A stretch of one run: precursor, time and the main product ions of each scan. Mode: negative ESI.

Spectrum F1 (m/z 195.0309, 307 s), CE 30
ProductMz | rel. int.
----- | -----
61.009 | 9
89.004 | 21
116.998 | 10
130.991 | 17
160.841 | 100
191.000 | 7
193.016 | 10
195.031 | 8

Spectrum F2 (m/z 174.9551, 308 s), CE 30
ProductMz | rel. int.
----- | -----
100.007 | 10
101.004 | 15
118.965 | 7
146.026 | 7
146.960 | 100

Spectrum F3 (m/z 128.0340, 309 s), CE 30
ProductMz | rel. int.
----- | -----
69.134 | 12
72.046 | 29
75.709 | 12
76.246 | 13
115.971 | 14
128.033 | 100

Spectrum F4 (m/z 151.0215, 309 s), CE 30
ProductMz | rel. int.
----- | -----
87.035 | 7
104.020 | 18
105.016 | 100
110.842 | 7
129.855 | 7
130.991 | 17

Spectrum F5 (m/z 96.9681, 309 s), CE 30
ProductMz | rel. int.
----- | -----
78.958 | 100
79.956 | 5

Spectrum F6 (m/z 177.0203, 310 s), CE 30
ProductMz | rel. int.
----- | -----
78.958 | 40
92.994 | 8
100.007 | 12
101.004 | 100
113.002 | 7
131.014 | 9
141.868 | 12
146.025 | 13
158.925 | 15
175.004 | 24

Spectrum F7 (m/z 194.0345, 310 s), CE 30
ProductMz | rel. int.
----- | -----
61.009 | 42
88.008 | 28
89.004 | 100
116.003 | 18
116.998 | 45
130.991 | 81
146.026 | 13
158.845 | 23
162.838 | 24
191.000 | 37

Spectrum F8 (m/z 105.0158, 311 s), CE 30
ProductMz | rel. int.
----- | -----
71.985 | 32
72.096 | 21
72.992 | 30
105.018 | 100

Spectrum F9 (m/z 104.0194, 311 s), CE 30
ProductMz | rel. int.
----- | -----
51.130 | 74
52.726 | 85
54.479 | 82
58.408 | 100
67.863 | 86
72.854 | 82
74.060 | 83
78.290 | 88
80.674 | 88
85.467 | 87

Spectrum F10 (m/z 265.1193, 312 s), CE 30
ProductMz | rel. int.
----- | -----
73.039 | 53
147.044 | 12
164.071 | 40
181.050 | 4
221.093 | 100
222.097 | 6
229.881 | 5
265.120 | 14

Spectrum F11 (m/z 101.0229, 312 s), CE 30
ProductMz | rel. int.
----- | -----
57.033 | 100
68.573 | 47
90.637 | 41
91.422 | 40

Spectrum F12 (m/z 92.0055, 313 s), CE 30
ProductMz | rel. int.
----- | -----
52.105 | 86
52.469 | 89
73.799 | 100
87.015 | 89

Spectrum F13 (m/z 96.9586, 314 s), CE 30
ProductMz | rel. int.
----- | -----
78.958 | 89
96.959 | 100

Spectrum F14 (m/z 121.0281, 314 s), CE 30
ProductMz | rel. int.
----- | -----
75.962 | 1
96.984 | 1
108.020 | 1
112.031 | 1
121.028 | 100

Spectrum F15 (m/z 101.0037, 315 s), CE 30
ProductMz | rel. int.
----- | -----
57.033 | 11
59.840 | 7
64.862 | 8
69.500 | 7
72.589 | 8
81.645 | 7
94.428 | 8
101.004 | 100

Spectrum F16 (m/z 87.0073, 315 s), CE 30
ProductMz | rel. int.
----- | -----
54.775 | 20
64.213 | 20
68.821 | 17
71.692 | 41
87.007 | 100

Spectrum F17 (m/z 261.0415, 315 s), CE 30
ProductMz | rel. int.
----- | -----
129.020 | 28
130.016 | 100
131.013 | 60
213.123 | 6
217.034 | 17
218.031 | 26
243.031 | 10
244.026 | 7
261.043 | 9

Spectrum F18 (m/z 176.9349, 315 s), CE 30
ProductMz | rel. int.
----- | -----
78.958 | 38
92.994 | 6
100.007 | 14
101.004 | 100
131.014 | 8
141.868 | 14
146.026 | 11
158.925 | 14
175.004 | 20
176.935 | 22

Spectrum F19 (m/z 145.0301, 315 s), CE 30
ProductMz | rel. int.
----- | -----
57.962 | 7
87.025 | 16
101.004 | 20
145.030 | 100

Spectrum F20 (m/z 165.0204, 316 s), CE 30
ProductMz | rel. int.
----- | -----
56.911 | 4
89.004 | 11
96.968 | 25
103.000 | 6
108.902 | 4
121.028 | 42
136.931 | 100
149.835 | 5
163.004 | 32
165.018 | 20

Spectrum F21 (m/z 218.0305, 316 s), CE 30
ProductMz | rel. int.
----- | -----
68.994 | 5
83.049 | 2
86.009 | 3
87.005 | 3
88.039 | 4
101.004 | 3
112.984 | 17
127.869 | 2
159.859 | 5
218.032 | 100

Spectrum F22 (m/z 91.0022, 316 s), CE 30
ProductMz | rel. int.
----- | -----
68.642 | 83
72.854 | 100

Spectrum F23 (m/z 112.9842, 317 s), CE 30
ProductMz | rel. int.
----- | -----
68.994 | 100
112.984 | 6

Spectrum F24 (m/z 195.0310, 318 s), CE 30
ProductMz | rel. int.
----- | -----
61.009 | 9
89.004 | 29
116.999 | 14
130.991 | 24
160.841 | 100
190.999 | 10
193.016 | 11
195.031 | 8

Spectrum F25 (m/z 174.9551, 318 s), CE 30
ProductMz | rel. int.
----- | -----
100.007 | 10
101.004 | 13
118.965 | 6
146.025 | 4
146.960 | 100
174.956 | 14

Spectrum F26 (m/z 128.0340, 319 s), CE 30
ProductMz | rel. int.
----- | -----
72.046 | 25
103.926 | 12
125.870 | 12
128.034 | 100

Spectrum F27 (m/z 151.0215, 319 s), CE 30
ProductMz | rel. int.
----- | -----
55.932 | 6
70.086 | 6
82.988 | 6
89.004 | 13
104.020 | 23
105.016 | 100
122.950 | 13
130.829 | 6
130.991 | 19
139.140 | 6

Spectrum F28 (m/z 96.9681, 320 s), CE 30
ProductMz | rel. int.
----- | -----
78.958 | 100

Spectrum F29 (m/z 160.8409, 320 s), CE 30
ProductMz | rel. int.
----- | -----
57.033 | 6
72.992 | 6
87.007 | 3
99.044 | 5
100.007 | 8
101.004 | 30
107.933 | 2
116.926 | 8
132.980 | 9
160.841 | 100

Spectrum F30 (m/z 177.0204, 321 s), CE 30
ProductMz | rel. int.
----- | -----
78.958 | 41
92.994 | 6
100.007 | 12
101.004 | 100
113.000 | 8
131.014 | 10
141.868 | 12
146.024 | 8
158.925 | 17
175.004 | 24

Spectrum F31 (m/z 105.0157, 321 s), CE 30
ProductMz | rel. int.
----- | -----
55.257 | 30
58.688 | 34
71.315 | 84
72.992 | 40
101.250 | 33
105.018 | 100

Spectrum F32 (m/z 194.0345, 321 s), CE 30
ProductMz | rel. int.
----- | -----
61.009 | 42
88.007 | 30
89.004 | 100
116.003 | 18
116.999 | 42
119.014 | 16
130.991 | 86
158.845 | 25
162.838 | 26
190.999 | 38

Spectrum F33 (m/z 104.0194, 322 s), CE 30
ProductMz | rel. int.
----- | -----
57.066 | 81
72.013 | 95
97.760 | 100

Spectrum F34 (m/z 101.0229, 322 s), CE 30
ProductMz | rel. int.
----- | -----
51.221 | 18
57.033 | 28
62.420 | 19
69.637 | 100

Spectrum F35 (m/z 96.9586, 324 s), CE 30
ProductMz | rel. int.
----- | -----
78.958 | 80
79.956 | 4
96.959 | 100

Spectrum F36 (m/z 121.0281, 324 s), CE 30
ProductMz | rel. int.
----- | -----
71.605 | 3
82.626 | 1
116.832 | 1
121.028 | 100

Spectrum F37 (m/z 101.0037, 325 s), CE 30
ProductMz | rel. int.
----- | -----
57.033 | 10
73.957 | 10
101.004 | 100

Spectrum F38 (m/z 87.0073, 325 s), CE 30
ProductMz | rel. int.
----- | -----
70.651 | 28
87.007 | 100

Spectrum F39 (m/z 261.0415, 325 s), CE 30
ProductMz | rel. int.
----- | -----
129.020 | 25
130.016 | 100
131.013 | 55
217.033 | 18
218.032 | 25
243.031 | 8
244.026 | 8
261.040 | 12

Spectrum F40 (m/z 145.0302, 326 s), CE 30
ProductMz | rel. int.
----- | -----
87.024 | 18
101.004 | 18
105.860 | 6
115.006 | 6
145.031 | 100

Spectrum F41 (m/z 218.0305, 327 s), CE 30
ProductMz | rel. int.
----- | -----
68.994 | 3
83.048 | 3
86.009 | 3
87.005 | 6
112.984 | 15
145.050 | 2
159.859 | 2
172.026 | 3
173.023 | 3
218.032 | 100

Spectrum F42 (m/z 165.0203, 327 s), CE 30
ProductMz | rel. int.
----- | -----
78.958 | 6
89.004 | 14
96.969 | 27
103.000 | 6
108.936 | 5
121.029 | 49
136.931 | 100
163.005 | 35
165.018 | 16

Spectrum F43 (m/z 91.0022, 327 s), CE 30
ProductMz | rel. int.
----- | -----
61.968 | 69
68.406 | 80
71.786 | 100

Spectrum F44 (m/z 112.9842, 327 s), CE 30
ProductMz | rel. int.
----- | -----
68.994 | 100
112.984 | 5

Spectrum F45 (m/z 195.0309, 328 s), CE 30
ProductMz | rel. int.
----- | -----
61.009 | 11
89.004 | 28
116.999 | 16
119.014 | 6
130.991 | 32
160.841 | 100
191.000 | 10
193.016 | 12
195.032 | 10

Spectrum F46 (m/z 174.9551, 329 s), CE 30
ProductMz | rel. int.
----- | -----
100.007 | 8
101.004 | 11
118.965 | 6
146.960 | 100
174.956 | 13

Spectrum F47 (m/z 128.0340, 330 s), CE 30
ProductMz | rel. int.
----- | -----
66.685 | 11
72.045 | 23
73.872 | 11
80.152 | 12
128.033 | 100

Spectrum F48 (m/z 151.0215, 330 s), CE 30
ProductMz | rel. int.
----- | -----
66.002 | 5
71.089 | 11
89.004 | 9
104.020 | 18
105.016 | 100
122.950 | 7
130.991 | 12

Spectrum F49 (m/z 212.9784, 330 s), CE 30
ProductMz | rel. int.
----- | -----
125.872 | 8
129.986 | 5
157.863 | 11
168.989 | 100
192.990 | 10

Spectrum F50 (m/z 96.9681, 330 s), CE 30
ProductMz | rel. int.
----- | -----
78.958 | 100

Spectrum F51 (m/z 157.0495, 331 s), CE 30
ProductMz | rel. int.
----- | -----
74.023 | 8
79.982 | 5
89.023 | 23
113.059 | 100
116.995 | 5
128.899 | 6
129.020 | 10
130.015 | 23
137.001 | 5
157.049 | 56

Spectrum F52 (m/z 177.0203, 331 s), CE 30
ProductMz | rel. int.
----- | -----
78.958 | 38
92.994 | 8
98.060 | 26
100.007 | 13
101.004 | 100
131.014 | 8
141.866 | 15
146.025 | 12
158.923 | 16
175.005 | 21

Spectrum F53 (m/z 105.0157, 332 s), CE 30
ProductMz | rel. int.
----- | -----
64.605 | 34
71.312 | 51
88.052 | 36
105.018 | 100

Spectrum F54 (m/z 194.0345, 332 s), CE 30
ProductMz | rel. int.
----- | -----
61.009 | 43
70.921 | 18
88.007 | 33
89.004 | 100
116.999 | 47
119.014 | 16
130.991 | 92
158.845 | 21
162.838 | 31
190.999 | 34

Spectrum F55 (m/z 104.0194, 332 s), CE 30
ProductMz | rel. int.
----- | -----
59.012 | 87
72.012 | 100

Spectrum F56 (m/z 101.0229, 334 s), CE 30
ProductMz | rel. int.
----- | -----
71.044 | 100
97.646 | 47

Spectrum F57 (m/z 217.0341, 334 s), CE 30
ProductMz | rel. int.
----- | -----
51.980 | 2
59.012 | 3
86.009 | 7
87.005 | 7
101.004 | 4
106.992 | 2
112.984 | 6
127.869 | 3
159.859 | 3
217.033 | 100

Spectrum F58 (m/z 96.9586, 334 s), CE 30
ProductMz | rel. int.
----- | -----
78.958 | 82
79.956 | 3
96.959 | 100

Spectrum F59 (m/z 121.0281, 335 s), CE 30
ProductMz | rel. int.
----- | -----
50.609 | 1
51.138 | 1
70.829 | 1
71.608 | 1
74.717 | 1
83.215 | 1
93.033 | 1
106.587 | 1
115.581 | 1
121.028 | 100

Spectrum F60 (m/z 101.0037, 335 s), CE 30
ProductMz | rel. int.
----- | -----
66.740 | 10
72.099 | 11
101.004 | 100

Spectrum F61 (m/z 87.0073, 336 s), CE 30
ProductMz | rel. int.
----- | -----
53.235 | 21
62.653 | 22
63.697 | 20
69.794 | 22
70.654 | 60
72.060 | 20
87.007 | 100

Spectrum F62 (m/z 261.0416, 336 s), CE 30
ProductMz | rel. int.
----- | -----
128.033 | 18
129.019 | 24
130.016 | 100
131.013 | 57
213.124 | 9
217.034 | 15
218.032 | 23
224.110 | 5
243.032 | 11
244.026 | 11

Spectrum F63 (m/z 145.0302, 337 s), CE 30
ProductMz | rel. int.
----- | -----
55.993 | 8
68.037 | 7
83.049 | 8
87.024 | 24
101.004 | 20
145.030 | 100

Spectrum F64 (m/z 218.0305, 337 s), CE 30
ProductMz | rel. int.
----- | -----
68.994 | 4
86.009 | 3
87.005 | 7
88.039 | 2
101.004 | 2
112.984 | 14
159.859 | 2
172.028 | 3
173.025 | 4
218.032 | 100

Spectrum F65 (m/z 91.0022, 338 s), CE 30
ProductMz | rel. int.
----- | -----
52.774 | 33
70.858 | 100

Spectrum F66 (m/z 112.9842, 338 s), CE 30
ProductMz | rel. int.
----- | -----
68.994 | 100
69.666 | 5
112.984 | 5

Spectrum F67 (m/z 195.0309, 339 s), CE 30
ProductMz | rel. int.
----- | -----
61.009 | 13
89.004 | 47
92.928 | 6
116.999 | 20
119.014 | 6
130.991 | 56
160.841 | 100
190.999 | 19
193.016 | 18
195.030 | 16

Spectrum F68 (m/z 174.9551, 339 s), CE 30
ProductMz | rel. int.
----- | -----
100.007 | 8
101.004 | 11
118.965 | 8
146.960 | 100
174.956 | 13

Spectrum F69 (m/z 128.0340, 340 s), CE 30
ProductMz | rel. int.
----- | -----
55.780 | 13
69.578 | 14
71.469 | 23
109.711 | 16
128.035 | 100

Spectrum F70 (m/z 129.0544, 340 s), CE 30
ProductMz | rel. int.
----- | -----
52.034 | 100
53.495 | 92
81.457 | 99

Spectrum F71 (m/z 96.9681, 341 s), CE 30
ProductMz | rel. int.
----- | -----
78.958 | 100
79.956 | 5

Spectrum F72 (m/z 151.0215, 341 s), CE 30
ProductMz | rel. int.
----- | -----
104.020 | 16
105.016 | 100
119.101 | 5
130.991 | 12

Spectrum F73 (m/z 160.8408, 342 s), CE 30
ProductMz | rel. int.
----- | -----
57.033 | 4
72.992 | 4
87.007 | 3
99.044 | 7
100.007 | 4
101.004 | 15
115.019 | 3
116.928 | 6
132.980 | 7
160.841 | 100

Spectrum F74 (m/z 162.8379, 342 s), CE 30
ProductMz | rel. int.
----- | -----
87.005 | 2
92.994 | 4
101.004 | 2
118.991 | 19
120.044 | 4
130.016 | 3
132.033 | 2
133.031 | 2
142.991 | 4
162.838 | 100

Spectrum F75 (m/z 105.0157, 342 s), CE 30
ProductMz | rel. int.
----- | -----
56.831 | 43
57.042 | 49
57.565 | 49
59.282 | 47
71.559 | 100
72.991 | 56
82.654 | 46
90.439 | 48
105.018 | 78

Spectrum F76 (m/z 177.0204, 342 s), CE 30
ProductMz | rel. int.
----- | -----
78.958 | 45
92.994 | 10
100.007 | 12
101.004 | 100
113.002 | 9
131.014 | 6
141.868 | 15
146.026 | 8
158.925 | 16
175.004 | 22

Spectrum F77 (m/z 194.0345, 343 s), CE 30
ProductMz | rel. int.
----- | -----
61.009 | 30
88.007 | 28
89.004 | 100
92.928 | 20
116.003 | 15
116.999 | 43
130.991 | 83
158.845 | 25
162.838 | 30
190.999 | 30

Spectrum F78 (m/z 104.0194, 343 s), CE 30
ProductMz | rel. int.
----- | -----
59.012 | 100
72.106 | 93
72.992 | 100

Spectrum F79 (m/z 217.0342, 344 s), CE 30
ProductMz | rel. int.
----- | -----
72.101 | 3
86.009 | 4
87.005 | 6
97.065 | 3
112.984 | 5
155.071 | 3
159.859 | 4
172.028 | 4
173.081 | 3
217.033 | 100

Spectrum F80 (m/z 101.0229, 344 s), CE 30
ProductMz | rel. int.
----- | -----
57.033 | 98
60.206 | 86
62.050 | 86
72.855 | 100
73.387 | 97
75.571 | 86

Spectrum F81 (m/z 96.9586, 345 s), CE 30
ProductMz | rel. int.
----- | -----
78.958 | 81
79.956 | 4
96.959 | 100

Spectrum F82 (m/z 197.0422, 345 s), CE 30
ProductMz | rel. int.
----- | -----
129.055 | 77
160.841 | 39
162.838 | 100

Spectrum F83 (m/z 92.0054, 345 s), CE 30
ProductMz | rel. int.
----- | -----
54.219 | 97
68.487 | 96
72.854 | 100
79.253 | 90
83.242 | 91
87.810 | 97

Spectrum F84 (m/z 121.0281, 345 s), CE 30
ProductMz | rel. int.
----- | -----
71.349 | 1
75.187 | 1
78.465 | 1
106.806 | 1
121.028 | 100

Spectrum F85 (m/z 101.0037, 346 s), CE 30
ProductMz | rel. int.
----- | -----
52.551 | 9
90.721 | 9
101.004 | 100

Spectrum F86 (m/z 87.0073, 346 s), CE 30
ProductMz | rel. int.
----- | -----
55.580 | 13
72.584 | 17
87.007 | 100

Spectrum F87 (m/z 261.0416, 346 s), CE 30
ProductMz | rel. int.
----- | -----
129.020 | 23
130.016 | 100
131.013 | 60
217.033 | 16
218.032 | 21
243.031 | 9
244.025 | 7
261.040 | 12

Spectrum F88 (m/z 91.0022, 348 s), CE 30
ProductMz | rel. int.
----- | -----
70.223 | 100
74.625 | 21
79.162 | 21
83.916 | 25

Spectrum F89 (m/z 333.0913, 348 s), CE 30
ProductMz | rel. int.
----- | -----
59.930 | 19
74.005 | 36
174.038 | 79
211.125 | 35
245.111 | 100
252.834 | 20
258.211 | 20
289.029 | 25
315.027 | 23

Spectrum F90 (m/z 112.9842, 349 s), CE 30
ProductMz | rel. int.
----- | -----
68.994 | 100
112.984 | 5

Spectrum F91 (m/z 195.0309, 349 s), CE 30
ProductMz | rel. int.
----- | -----
61.009 | 8
89.004 | 18
92.928 | 9
116.998 | 8
130.991 | 20
160.841 | 100
191.000 | 9
193.016 | 7
195.031 | 6

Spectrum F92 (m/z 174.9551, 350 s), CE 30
ProductMz | rel. int.
----- | -----
100.007 | 6
101.004 | 7
118.965 | 8
146.960 | 100
174.956 | 13

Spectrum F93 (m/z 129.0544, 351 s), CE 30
ProductMz | rel. int.
----- | -----
71.472 | 68
129.055 | 100

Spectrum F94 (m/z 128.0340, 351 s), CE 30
ProductMz | rel. int.
----- | -----
62.890 | 15
72.856 | 15
79.808 | 15
99.438 | 17
128.034 | 100

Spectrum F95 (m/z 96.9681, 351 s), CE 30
ProductMz | rel. int.
----- | -----
78.958 | 100
79.956 | 5

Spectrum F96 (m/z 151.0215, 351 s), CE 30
ProductMz | rel. int.
----- | -----
92.927 | 8
94.925 | 6
104.020 | 14
105.016 | 100
122.950 | 7
130.991 | 15

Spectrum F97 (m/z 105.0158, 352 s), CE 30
ProductMz | rel. int.
----- | -----
51.398 | 42
52.054 | 35
59.617 | 39
67.413 | 33
69.433 | 34
71.157 | 90
72.992 | 54
97.164 | 36
105.018 | 100

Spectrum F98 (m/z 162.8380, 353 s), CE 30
ProductMz | rel. int.
----- | -----
58.993 | 1
87.025 | 3
92.994 | 3
103.019 | 4
118.991 | 13
131.013 | 1
133.030 | 2
142.991 | 4
143.865 | 1
162.838 | 100

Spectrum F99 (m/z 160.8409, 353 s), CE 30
ProductMz | rel. int.
----- | -----
57.033 | 2
72.992 | 2
87.007 | 2
99.044 | 3
100.007 | 1
101.004 | 6
116.928 | 3
131.982 | 2
132.980 | 4
160.841 | 100

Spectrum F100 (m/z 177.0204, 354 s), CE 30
ProductMz | rel. int.
----- | -----
78.958 | 47
92.994 | 14
100.007 | 18
101.004 | 100
113.001 | 11
131.014 | 12
141.868 | 35
146.025 | 12
158.924 | 16
175.005 | 20

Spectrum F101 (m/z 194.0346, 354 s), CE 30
ProductMz | rel. int.
----- | -----
61.009 | 30
88.008 | 19
89.004 | 92
90.932 | 18
92.928 | 46
116.998 | 32
130.991 | 100
158.845 | 40
162.839 | 40
190.999 | 29

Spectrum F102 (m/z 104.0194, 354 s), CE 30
ProductMz | rel. int.
----- | -----
57.033 | 83
72.853 | 74
82.532 | 100
88.428 | 86

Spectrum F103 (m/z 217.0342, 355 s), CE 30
ProductMz | rel. int.
----- | -----
71.039 | 4
86.009 | 6
87.005 | 3
97.065 | 3
112.984 | 7
127.869 | 3
130.016 | 4
159.859 | 8
172.028 | 4
217.033 | 100

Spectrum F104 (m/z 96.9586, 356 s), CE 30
ProductMz | rel. int.
----- | -----
78.958 | 77
79.956 | 3
96.959 | 100

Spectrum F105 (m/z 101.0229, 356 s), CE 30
ProductMz | rel. int.
----- | -----
72.853 | 100
90.331 | 75

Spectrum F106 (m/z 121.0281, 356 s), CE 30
ProductMz | rel. int.
----- | -----
121.028 | 100

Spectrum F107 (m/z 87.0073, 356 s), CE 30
ProductMz | rel. int.
----- | -----
59.366 | 17
60.542 | 18
70.778 | 45
76.987 | 18
87.007 | 100

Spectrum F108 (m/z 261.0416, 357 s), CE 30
ProductMz | rel. int.
----- | -----
128.033 | 11
129.020 | 24
130.016 | 100
131.013 | 58
217.033 | 19
218.032 | 25
242.121 | 4
243.031 | 10
244.027 | 8
261.040 | 10

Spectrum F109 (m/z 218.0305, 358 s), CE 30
ProductMz | rel. int.
----- | -----
68.994 | 3
71.028 | 2
87.005 | 6
112.984 | 12
127.869 | 4
131.011 | 2
159.859 | 5
173.023 | 3
200.020 | 2
218.032 | 100

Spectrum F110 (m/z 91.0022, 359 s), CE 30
ProductMz | rel. int.
----- | -----
61.597 | 50
71.546 | 100

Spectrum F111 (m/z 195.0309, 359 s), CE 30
ProductMz | rel. int.
----- | -----
61.009 | 6
89.004 | 13
92.928 | 10
116.998 | 6
130.991 | 17
160.841 | 100
191.000 | 4
193.016 | 6
195.031 | 4

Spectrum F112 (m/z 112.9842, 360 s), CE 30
ProductMz | rel. int.
----- | -----
68.994 | 100
69.629 | 4
112.984 | 6

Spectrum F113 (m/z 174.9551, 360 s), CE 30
ProductMz | rel. int.
----- | -----
100.007 | 5
101.004 | 8
118.965 | 6
130.943 | 4
146.960 | 100
174.956 | 14

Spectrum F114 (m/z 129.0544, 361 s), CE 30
ProductMz | rel. int.
----- | -----
61.045 | 64
63.836 | 64
66.316 | 64
71.470 | 100
107.532 | 58

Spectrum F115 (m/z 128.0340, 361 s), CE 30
ProductMz | rel. int.
----- | -----
70.363 | 68
71.127 | 14
73.730 | 14
87.369 | 17
97.716 | 22
101.891 | 15
114.434 | 16
120.248 | 17
128.034 | 100

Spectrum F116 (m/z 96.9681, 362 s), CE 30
ProductMz | rel. int.
----- | -----
78.958 | 100
79.956 | 5

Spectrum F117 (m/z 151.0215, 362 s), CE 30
ProductMz | rel. int.
----- | -----
89.004 | 5
92.928 | 12
94.926 | 5
104.020 | 15
105.016 | 100
107.049 | 4
121.882 | 4
130.991 | 14

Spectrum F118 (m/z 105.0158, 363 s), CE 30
ProductMz | rel. int.
----- | -----
53.216 | 33
67.879 | 37
72.992 | 52
83.796 | 39
87.214 | 36
105.018 | 100

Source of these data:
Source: Homo sapiens
Instrument: Agilent 6545 QTOF
Run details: genotype: control (empty vector); material: breast cancer cells; strain: MDA-MB-231; extract: 80% methanol; chromatography: Reversed phase; Agilent InfityLab Poroshell 120 SB-C18 (100 x 2.1mm, 2.7um)
Data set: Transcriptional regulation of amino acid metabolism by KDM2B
